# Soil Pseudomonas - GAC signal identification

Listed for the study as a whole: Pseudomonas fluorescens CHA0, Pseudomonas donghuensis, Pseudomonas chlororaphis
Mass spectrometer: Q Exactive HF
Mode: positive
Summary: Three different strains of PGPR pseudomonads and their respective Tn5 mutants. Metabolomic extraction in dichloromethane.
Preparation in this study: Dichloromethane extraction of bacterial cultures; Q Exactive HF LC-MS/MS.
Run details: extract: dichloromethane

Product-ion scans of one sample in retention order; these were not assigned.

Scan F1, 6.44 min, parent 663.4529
663.4542 (4), 607.3856 (8), 551.3271 (39), 495.2651 (100), 439.2026 (58), 383.1397 (45), 327.0775 (32), 57.0705 (21), 55.0283 (4)

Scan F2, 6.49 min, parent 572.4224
499.3277 (17), 443.2687 (24), 387.2064 (13), 331.1440 (8), 167.0472 (7), 74.0970 (100), 71.9574 (7), 61.9259 (6), 57.0704 (16)

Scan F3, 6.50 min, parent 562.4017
489.3111 (17), 433.2491 (34), 377.1852 (12), 303.3350 (6), 74.0969 (100), 57.0705 (12)

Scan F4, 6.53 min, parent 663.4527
607.3852 (12), 551.3279 (39), 495.2654 (100), 439.2029 (70), 422.2265 (5), 383.1404 (49), 376.0531 (5), 327.0769 (46), 303.3315 (9), 218.7800 (23), 154.9087 (5), 57.0705 (31)

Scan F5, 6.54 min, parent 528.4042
472.3055 (8), 416.2401 (8), 368.2336 (29), 367.2249 (14), 360.1802 (4), 353.2114 (20), 349.2168 (20), 237.0912 (5), 74.0969 (100), 57.0705 (24)

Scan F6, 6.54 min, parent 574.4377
501.3419 (5), 445.2863 (19), 389.2234 (44), 333.1606 (28), 277.0982 (10), 225.0757 (4), 74.0969 (100), 57.0705 (16)

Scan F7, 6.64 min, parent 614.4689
541.3809 (15), 485.3165 (46), 429.2542 (29), 373.1915 (21), 317.1283 (6), 74.0969 (100), 57.0706 (13)

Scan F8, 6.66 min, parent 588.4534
515.3624 (5), 459.3017 (17), 403.2389 (42), 347.1767 (19), 291.1141 (11), 218.8199 (5), 74.0969 (100), 57.0705 (13)

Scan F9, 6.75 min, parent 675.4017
675.4089 (13), 430.2834 (6), 389.2097 (29), 303.3288 (12), 296.8476 (4), 252.1100 (8), 207.0780 (100), 181.9668 (5), 76.0862 (5), 65.0509 (5)

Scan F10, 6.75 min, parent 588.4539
515.3649 (12), 459.3011 (25), 403.2396 (53), 347.1768 (18), 303.3251 (6), 291.1142 (6), 218.9446 (13), 218.9186 (7), 74.0970 (100), 57.0705 (15)

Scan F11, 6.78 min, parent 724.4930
349.2143 (6), 340.0292 (4), 313.2140 (4), 303.3141 (7), 293.1535 (4), 218.8047 (27), 168.0918 (5), 167.0849 (12), 79.9112 (4), 74.0970 (100), 67.9858 (4), 66.0235 (4), 57.0705 (15)

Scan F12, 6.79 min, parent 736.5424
663.4527 (20), 607.3901 (24), 551.3277 (44), 495.2651 (23), 439.2027 (10), 345.1606 (7), 74.0969 (100), 57.0705 (18)
